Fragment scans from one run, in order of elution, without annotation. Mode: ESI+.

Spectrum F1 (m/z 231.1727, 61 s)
strong (>30%): 129.1010 148.9169 200.9484 126.0536 151.9363 170.9620 172.9744 207.0283 97.9962 168.9289 130.9513 153.9545 146.0264 163.9319 116.0425 153.0717 167.0117 178.9245 158.9269 194.9105 102.0554 110.0671

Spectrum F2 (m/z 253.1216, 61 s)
strong (>30%): 120.0819
medium (5-30%): 234.9496 218.9370 166.0865 198.9250 212.9199 121.0862 103.0568 216.9325 183.9148 200.9285 214.0656 181.1088 239.9344 93.0712 140.0019 104.0627 168.0988 204.0893 236.9462 140.9180 137.0491

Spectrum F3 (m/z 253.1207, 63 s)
strong (>30%): 120.0815
medium (5-30%): 234.9459 216.9353 198.9293 121.0843 183.9101 235.9353 137.0444 199.9330 174.9378 200.9264 218.9377 145.9542 135.9933 163.9599 158.9329 203.9431 142.0638 146.0611 198.9728 242.9132 136.0833

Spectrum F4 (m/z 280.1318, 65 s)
strong (>30%): 120.0824 136.0775 182.0618 116.0676 119.0507 130.0633 175.0864 157.0649 129.1026 202.8997 98.0316 139.0920 119.9619 132.0056 192.9275
medium (5-30%): 131.0554 132.1016 194.0168 103.0562 123.0132 135.0550 157.1316

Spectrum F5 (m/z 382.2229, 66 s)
strong (>30%): 129.1031 136.0755 204.1361 156.0781 260.9250 294.9032 198.0866 120.0850 325.0062 341.9923 327.0926 250.9850 270.9205 297.3382 283.9405 295.1049 344.9615 147.0720 185.0944 302.8916 345.8566 365.1879

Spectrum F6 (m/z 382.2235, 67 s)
strong (>30%): 129.1030 147.1137 204.1321 338.9117 170.0977 263.1028 374.2409 376.8450 309.9890
medium (5-30%): 349.7016 331.2120 213.1261 274.8855 288.9728 354.1183 193.0989 286.1111 199.0626 327.1913 356.2050 345.1722 173.1105

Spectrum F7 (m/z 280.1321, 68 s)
strong (>30%): 175.0885 182.0607 200.0720 120.0803 136.0770 157.0654 103.0541 104.0596 91.0547 201.0725 129.0687 134.9456 129.1011 147.0930 107.0479
medium (5-30%): 130.0895 140.0052 136.9382 221.9400 155.9761 214.9371 172.0767

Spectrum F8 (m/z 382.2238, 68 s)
strong (>30%): 136.0775 129.1046 225.1392 296.1622 165.0601 360.2793 312.9120 313.2031 269.9321 337.8789 326.0223 234.0529 251.9255 97.0842 232.0234 327.8756 356.8387 143.1202 276.0746 300.9078 366.1012 375.7178

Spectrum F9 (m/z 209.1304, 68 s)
strong (>30%): 149.1077 142.9863 158.9711 122.9509
medium (5-30%): 116.9323 140.9605 176.9832 106.9636 121.0818 124.9759 200.0410 143.9845 138.9671 161.9630 159.9733 158.9304 115.9674 174.9694 163.1328 133.9796 153.9619 152.9550

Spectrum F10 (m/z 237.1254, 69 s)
strong (>30%): 120.0818
medium (5-30%): 193.9499 168.9230 200.9279 124.0882 210.9266 218.9381 125.9888 171.0142 165.1369 103.0537 109.9982 195.9580 176.0979 179.0177 141.9475 125.0946 153.1013 173.0372 190.0222 192.0881 194.9035

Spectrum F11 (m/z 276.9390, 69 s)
strong (>30%): 134.9430 152.9557 136.0764 188.9767 110.0698 120.0808 259.9745
medium (5-30%): 125.0257 138.0527 219.9407 239.9415 175.0945 137.0863 168.0309 212.9228 159.9633 145.0636 170.0422 158.0515 218.1469 235.9506 140.9227

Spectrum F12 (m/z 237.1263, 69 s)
strong (>30%): 120.0818 200.9258 124.0889 218.9382 121.0849
medium (5-30%): 134.9426 216.9258 104.0546 206.9509 214.0598 129.1064 198.9238 167.0760 128.0569 185.9303 118.0859 130.0920 168.9286 184.9455 113.1049 141.9736 116.9317

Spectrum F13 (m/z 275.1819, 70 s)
strong (>30%): 129.1017 134.9452 203.0594 180.9469 226.9195 234.1412 110.0725 97.9903 170.9603 269.0555 190.1388 188.0575 123.0507 138.0715 187.0354 194.9091 136.9326 184.0534 236.9421 127.0768 206.0101 239.9476

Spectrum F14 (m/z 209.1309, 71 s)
strong (>30%): 149.1080
medium (5-30%): 150.1118 140.9610 133.9787 124.9744 122.9488 176.9856 152.9511 88.9510 127.9420 116.9554 129.1017 150.9650 142.9849 150.9508 121.9933 97.9627 156.9733 109.0776 126.0826 98.0592 191.1196

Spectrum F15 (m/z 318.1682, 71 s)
strong (>30%): 159.0814 173.1277 129.1028 278.9106 189.1237 150.0678 257.0464 213.0273 155.9662 266.0778 144.1254 223.0150 144.0846 189.0194 202.0756 261.8968 226.1287 230.9303 156.1203 187.0740 156.0656 206.0844

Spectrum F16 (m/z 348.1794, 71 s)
strong (>30%): 269.9258 173.1297 181.1023 199.0689 130.0884 189.0876 217.1176 144.0625 310.1678 259.0382 315.3840 191.0881 260.9122 320.8825 291.8999 129.1041 229.1133 285.9461 102.0570 290.8971 226.1227 233.9037

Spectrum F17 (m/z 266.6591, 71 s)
strong (>30%): 120.0824 134.9459 136.0746 130.0859 129.1065 166.0871 147.1159 110.0719 252.1339
medium (5-30%): 146.0769 193.9184 119.0503 221.9256 203.1266 180.9442 216.0561 138.0972 156.0085 240.0216 252.0645 193.9572 230.9394

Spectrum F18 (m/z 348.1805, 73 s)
strong (>30%): 144.0692 165.0550 132.1039 129.1040 126.0568 230.9334 136.0676 267.9119 279.8939 289.9819 167.0946 220.0322 269.9184 321.0180 158.0940 254.9258 171.0785 329.4017 331.1209 132.0056 321.0501 120.0796

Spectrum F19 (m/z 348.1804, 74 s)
strong (>30%): 189.0888 144.0656 260.9122 297.8960 217.0800 217.1193 190.0916 132.1040 216.0970 173.1307 233.1514 336.1873 326.9141 239.1252 294.0494 275.1363 248.1084 313.3515 129.0633 287.9217 110.0722 139.0460

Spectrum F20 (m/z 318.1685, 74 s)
strong (>30%): 159.0939 166.0845 117.0553 141.0682 132.1027 267.9201 239.9507 144.0859 191.0551 202.9791 136.9466 218.0352 237.0463 143.1219 245.8720 138.0191 212.9267 134.9463 142.0536 203.9102 266.9485 170.9674

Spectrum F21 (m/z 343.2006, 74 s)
strong (>30%): 129.1023 120.0796 276.8854 301.9061 172.0569 222.0947 184.0696 183.1272 112.0680 236.9084 323.8806 185.0023 244.8526 272.9191 306.9027 251.9097 296.9105 171.9368 229.1313 251.0764 152.0884 313.0873

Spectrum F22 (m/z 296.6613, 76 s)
strong (>30%): 129.1021 278.9071 278.1552 231.1118 152.0540 257.2491 195.1147 275.9259 174.0203 241.1267 290.1039 158.9304 231.8981 272.9421 205.0988 255.1206 187.0082 221.9315 139.1305 218.0999 164.9349 200.0607

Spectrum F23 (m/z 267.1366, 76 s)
strong (>30%): 120.0814 134.9421
medium (5-30%): 157.0642 129.1024 120.0556 152.9557 200.9275 138.9920 103.0542 236.9503 107.0542 110.0712 239.9328 130.0828 130.0679 135.0990 229.9455 112.0132 167.0374 198.9166 252.1340 124.0085

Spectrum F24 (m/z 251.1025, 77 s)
strong (>30%): 198.9226 234.9396 212.9245 116.0060 215.9245 127.0454 177.9064 139.0226 210.9526 238.9191 151.0177 110.0717 164.9758 224.1667 248.9461 116.9317 182.9476 205.0999 125.0345 162.9422 214.9430 157.9709

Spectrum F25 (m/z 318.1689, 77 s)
strong (>30%): 129.1022 144.0830 159.0945 124.0385 242.1507 129.0678 231.9537 202.9564 269.9288 97.0332 130.0895 203.8988 247.0749 134.9416 99.0559 275.1792 203.9187 248.9586 254.1531 109.1025 158.1135 143.1213

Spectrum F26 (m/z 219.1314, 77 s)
strong (>30%): 134.9436 110.0715 178.1339 107.0510 156.0771 146.0630 101.9500 168.9462 192.9413 135.0504 130.0623 176.9917 200.9484 128.9864 152.9563 207.0225 200.0044 171.9499 168.0292 158.9728 203.9955 212.9141

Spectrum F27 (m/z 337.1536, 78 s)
strong (>30%): 120.0819 177.1022
medium (5-30%): 121.0862 97.9922 296.1383 281.8985 119.9728 290.1446 156.1129 147.1106 254.8813 215.9917 113.0668 191.0303 237.0941 315.9391 290.1151 295.8883 197.1013 297.9150 300.9317 222.0136

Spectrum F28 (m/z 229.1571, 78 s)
strong (>30%): 139.0906 125.0723 110.0722 168.9695 192.9552 116.0793 186.9456 201.9455 137.0607 130.0698 155.9203 158.9685 152.9462 164.9681 116.0715 136.0119 192.1350 128.9480 151.1009 176.9785 134.9428 200.9495

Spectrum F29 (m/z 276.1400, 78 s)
strong (>30%): 134.9408 136.0755 230.9265 194.9124 198.9559 132.0571 102.9532 144.0585 149.0869 122.0988 217.9412 105.0436 116.9804 270.0858 160.0262 266.8998 133.0514 156.0781 190.0770 234.0955 220.9306
medium (5-30%): 157.1066

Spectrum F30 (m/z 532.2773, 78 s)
strong (>30%): 244.0962 272.1641 159.0767 187.0708 201.1279 450.0848 216.1006 310.0486 185.0580 383.3207 352.8236 388.0617 102.0535 205.0970 232.1326 136.0802 407.9882 311.1008 395.8354 143.1189 367.1187 265.9674

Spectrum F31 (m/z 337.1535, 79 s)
strong (>30%): 120.0804 177.1039
medium (5-30%): 121.0834 178.1055 258.8761 231.0362 230.0783 167.0683 300.1348 290.9079 265.9155 167.0168 209.0261 241.0093 129.0986 133.9725 262.1178 191.1376 263.0673 148.0923 211.0538 244.0560

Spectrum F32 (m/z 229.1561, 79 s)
strong (>30%): 116.0716 134.9456 209.9277 161.9630 152.9549 183.0827 143.0523 188.0575 197.1215 173.9311 114.0700 159.9633 162.9346 200.9512 223.9314 128.0861
medium (5-30%): 140.9594 110.0691 168.9644 118.0859 180.9535 182.9407

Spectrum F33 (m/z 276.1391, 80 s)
strong (>30%): 134.9416 133.0595 183.9157 110.0723 132.0614 124.0063 157.0069 216.9434 136.0753 121.0981 230.9345 233.8885 196.8896 113.0181 115.9396 248.9429 253.9227 97.9942 147.0551 140.9170 200.9512 176.0900

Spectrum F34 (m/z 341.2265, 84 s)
strong (>30%): 110.0716 166.0845 147.0863 236.1755 339.3072 295.1903 299.8816 241.1515 332.7296 274.8987 273.0605 285.9832 292.0087 88.0378 213.1552 333.2123 309.8875 317.1147 196.1363 234.8818 320.9012 129.1044

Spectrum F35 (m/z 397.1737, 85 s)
strong (>30%): 120.0801 166.0892 110.0714 309.0997 337.9155 321.0572 266.3246 274.1469 293.0946 239.0514 255.0465 342.8503 193.0575 256.1156 269.9125 344.1856 344.8949 183.0342 311.0411 329.3728 355.3965 251.9729

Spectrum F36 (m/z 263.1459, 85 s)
strong (>30%): 188.0721 146.0621 150.0574 198.9587 244.9344 230.9360 110.0738 198.1147 202.0869
medium (5-30%): 189.0835 221.9345 203.0553 159.0860 136.0782 143.9998 121.9933 216.9323 102.0605 136.9722 209.9450 222.0264 132.0875

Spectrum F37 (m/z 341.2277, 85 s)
strong (>30%): 110.0712 290.8920 276.1688
medium (5-30%): 332.1998 263.1836 211.1174 280.1660 247.7668 311.0201 338.1680 306.8958 310.9253 249.9708 319.3798 337.8899 333.7141 254.1034 209.1268 256.0009 246.8948 188.0667 212.1075

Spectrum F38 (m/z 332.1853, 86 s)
strong (>30%): 127.0858 187.1069 281.1138 143.0832 193.9018 235.9628 147.0213 202.0502 122.9955 187.0708 221.1022 270.9270 232.9247 168.0034 202.9026 147.1154 188.0711 237.0463 257.1677 118.0859 290.9019 129.1009

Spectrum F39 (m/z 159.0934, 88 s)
strong (>30%): 115.0535 142.9863 116.9322 117.0596 101.9520 97.9607 143.9964 133.9771 106.9636 101.9319 152.9541 115.9696 130.0680 156.9645 105.0742 120.9382 136.9373 138.9381 153.9545 132.0810 134.9455
medium (5-30%): 121.9515

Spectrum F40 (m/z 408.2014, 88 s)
strong (>30%): 188.0703 212.0921 183.1133 166.0885 229.1217 292.9106 295.9088 312.9887 321.8458 300.8144 296.9162 365.8652 373.3491 132.0810 328.9395 187.1000 229.0651 308.9120 190.0276 120.0491 377.1465 376.1268

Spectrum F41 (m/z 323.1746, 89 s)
strong (>30%): 120.0792 113.0702 269.9206 290.9079 289.1251 129.1008 299.9141 230.9364 141.1070 151.0862 166.0928
medium (5-30%): 155.0454 217.0812 210.0546 225.0466 110.0722 132.0536 175.0352 272.9224 245.8701 183.9211 231.9780

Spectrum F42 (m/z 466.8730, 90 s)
strong (>30%): 368.8899 352.8755 370.8860 341.2419 364.1807 359.4223 383.3129 284.7527 238.1169 146.0648 176.1111 226.0748 359.7469 369.6818 371.0803 451.7922 323.1718 276.9019 339.7545 261.1469 336.8371 407.8154

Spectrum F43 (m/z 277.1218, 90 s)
strong (>30%): 134.9426 170.9627 116.9322 120.0830 180.9487 132.0559 121.0878 152.9515 136.0767 186.0378 162.9366 119.0482 230.9332 221.1110 104.0587 198.9166 145.0252 185.9537 240.9352 110.9541 156.0955 220.9306

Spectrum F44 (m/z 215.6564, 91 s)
strong (>30%): 176.9838 146.9224 148.9484 157.9359 134.9453 191.9449 165.9768 193.0243 210.1642 171.0949 158.9719 113.0710 129.1035 169.9462 180.9535 100.9937 164.9502 175.9369 145.0396 177.9834 120.0818 198.9643

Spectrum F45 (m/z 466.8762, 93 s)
strong (>30%): 370.8834 368.8841 174.1411 182.0796 149.0067 302.8925 310.9183 394.7354 225.1511 428.8637 176.0451 284.7292 325.9684 334.7037 292.9093 398.1433 192.1019 323.3507 335.8662 260.9090 261.0601 353.0667

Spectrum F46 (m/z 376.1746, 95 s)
strong (>30%): 181.0602 199.0731 320.8869 217.0812 197.1348 132.1026 294.9025 154.0113 159.1136 232.9398 212.0872 163.0685 101.0717 129.1017 274.8954 235.1137 313.9225 133.9172 143.1284 290.8593 189.1234 298.1177

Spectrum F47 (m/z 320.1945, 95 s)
strong (>30%): 244.1687 260.1421 289.1193 113.0721 166.0862 306.1536 153.0496 230.1043 239.9353 251.9950 261.9226 297.9065 221.9315 227.1054 110.0796 120.0817 216.0619 230.0602 123.0794 280.1703 315.0766 147.1143

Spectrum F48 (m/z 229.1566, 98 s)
strong (>30%): 116.0734 116.9329 158.9693 202.9621 200.9438 94.0549 97.9946 97.9698 100.9297 176.9017 197.9186 182.9358 102.9693 173.8314 221.9256 164.9278 203.9443 183.9562 182.0608 207.9600 104.9987 134.0715

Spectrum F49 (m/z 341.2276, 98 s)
strong (>30%): 110.0714 276.1717
medium (5-30%): 280.1743 332.7245 274.2150 297.1927 285.1819 320.2228 263.1835 270.9028 194.9174 284.8837 111.0749 173.1027 253.1691 254.1771 129.1389 235.0710 291.8965 335.9137 159.0709 93.0463

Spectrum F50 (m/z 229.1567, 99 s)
strong (>30%): 116.0710 140.0004 116.9317 118.9287 139.0867 131.9781
medium (5-30%): 162.9346 201.9483 110.0723 185.9347 140.9650 114.1295 101.9500 173.9285 174.9299 191.9447 128.9570 136.1117 146.9248 176.9864 188.0657 103.0521

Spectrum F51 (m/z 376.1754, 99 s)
strong (>30%): 181.0616 168.0627 217.0837 154.0502 132.1028 169.0616 141.0695 252.9458 256.9316 221.9315 187.1476 251.8560 166.0537 199.0794 357.1207 123.0419 142.1088 267.9119 157.0592 241.0773 352.9021 366.9585

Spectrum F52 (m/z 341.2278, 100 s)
strong (>30%): 110.0712 276.1730
medium (5-30%): 319.7228 333.7250 280.1642 263.1835 332.7088 236.1401 284.1922 236.1763 235.1543 278.9025 263.8846 294.8998 278.1292 310.7148 225.0944 205.1198 108.0531 216.9053 258.9133 272.1963

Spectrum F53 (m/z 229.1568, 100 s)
strong (>30%): 110.0696 182.9427 138.9334 139.0854 211.0335 195.9172 200.9935 138.0645 116.9317 130.0351 189.9865 143.9296 160.9717 209.9565 113.0710 112.0743 179.0497 194.9159 155.9215 157.0368 195.0730 145.9662

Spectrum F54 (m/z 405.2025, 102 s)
strong (>30%): 127.0487 233.1465 290.9079 181.1034 270.0923 171.0793 215.1485 252.1119 260.9180 144.0681 115.0541 134.0485 311.8630 234.9794 173.0650 132.0918 222.8873 225.9133 355.8882 370.3671 130.0883 209.0549

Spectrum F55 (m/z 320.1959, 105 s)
strong (>30%): 129.1039 244.1680 162.9397 269.9189
medium (5-30%): 186.0921 296.9093 267.0981 215.0159 297.9047 215.8952 177.0791 206.9223 249.0968 263.8781 302.8890 228.0541 141.1052 272.8851 276.9231 128.0659 147.1106 261.9161

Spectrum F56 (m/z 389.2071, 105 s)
strong (>30%): 143.1201 149.0250 318.8572 102.0540 294.9023 312.9203 338.9187
medium (5-30%): 263.0576 355.9219 97.9942 212.0872 269.9190 305.9168 186.0541 186.0894 320.8968 359.8733 256.9571 281.8980 293.8754 190.9808 241.0846

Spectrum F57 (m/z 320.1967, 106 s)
strong (>30%): 299.9069 260.9188 244.1687 180.9563 272.1404 269.9223 221.9256 183.1500 298.3720 216.9697 272.8928 251.0544 283.9003 274.9218 302.1171 304.0331 316.9021 260.8987 217.0460 191.9474 160.0640 259.8877

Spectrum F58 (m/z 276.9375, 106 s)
strong (>30%): 134.9422 144.0810 120.0818 231.9367 198.9646 158.9254 222.9891 152.9550 260.9668 255.0020 180.9511 214.0219 254.0844 200.9512 212.0959 216.9316 122.0241 193.0160 238.9210 159.0931 230.9345 240.9383

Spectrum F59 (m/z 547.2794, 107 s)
strong (>30%): 173.1304 241.0865 258.1084 355.8281 446.5031 342.1027 419.3624 461.2834 458.2241 219.1327 328.0558 448.7853 143.1261 242.1786 287.1151 342.9499
medium (5-30%): 412.8345 411.9817 201.0895 216.1409 302.1794 524.3594

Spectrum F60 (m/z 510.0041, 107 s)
strong (>30%): 370.8844 388.8978 394.3836 423.8124 110.0671 333.8705 451.4934 443.8157 464.8508 250.1218 381.7948 393.8502 135.0018 362.1289 483.6774 507.7406 407.1083 230.1054 328.7122 404.3583 431.8146 284.1619

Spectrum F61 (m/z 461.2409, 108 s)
strong (>30%): 313.1164 128.0929 132.1030 115.0896 303.1488 369.1654 173.0896 229.1133 364.3631 419.8427 380.8582 274.9053 332.8628 258.1325 390.9172 450.5198 157.1116 316.3213 342.1321 212.0885 398.2743 237.0034

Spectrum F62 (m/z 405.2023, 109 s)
strong (>30%): 199.0759 127.0500 368.8978 129.1017 327.8756 360.0150 323.0787 345.9121 319.8957 335.8808 219.9171 255.9213 144.0705 171.0668 143.0785 141.0720 262.1191 219.1445 359.1281 218.1204 328.3118 299.0634

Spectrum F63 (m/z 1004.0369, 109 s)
strong (>30%): 944.0054 945.0147 721.3820 780.7335 829.3582 825.4081 826.3290 718.2370 238.1660 949.2653 967.6135
medium (5-30%): 335.3303 582.7142 945.2593 945.9509 1000.9670 763.2215 890.6179 944.1644 701.9718 948.0394 874.4656

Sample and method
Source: Homo sapiens
MS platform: maXis
Extract: ethyl acetate then methanol
Clinical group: cystic fibrosis
Material: sputum
Method: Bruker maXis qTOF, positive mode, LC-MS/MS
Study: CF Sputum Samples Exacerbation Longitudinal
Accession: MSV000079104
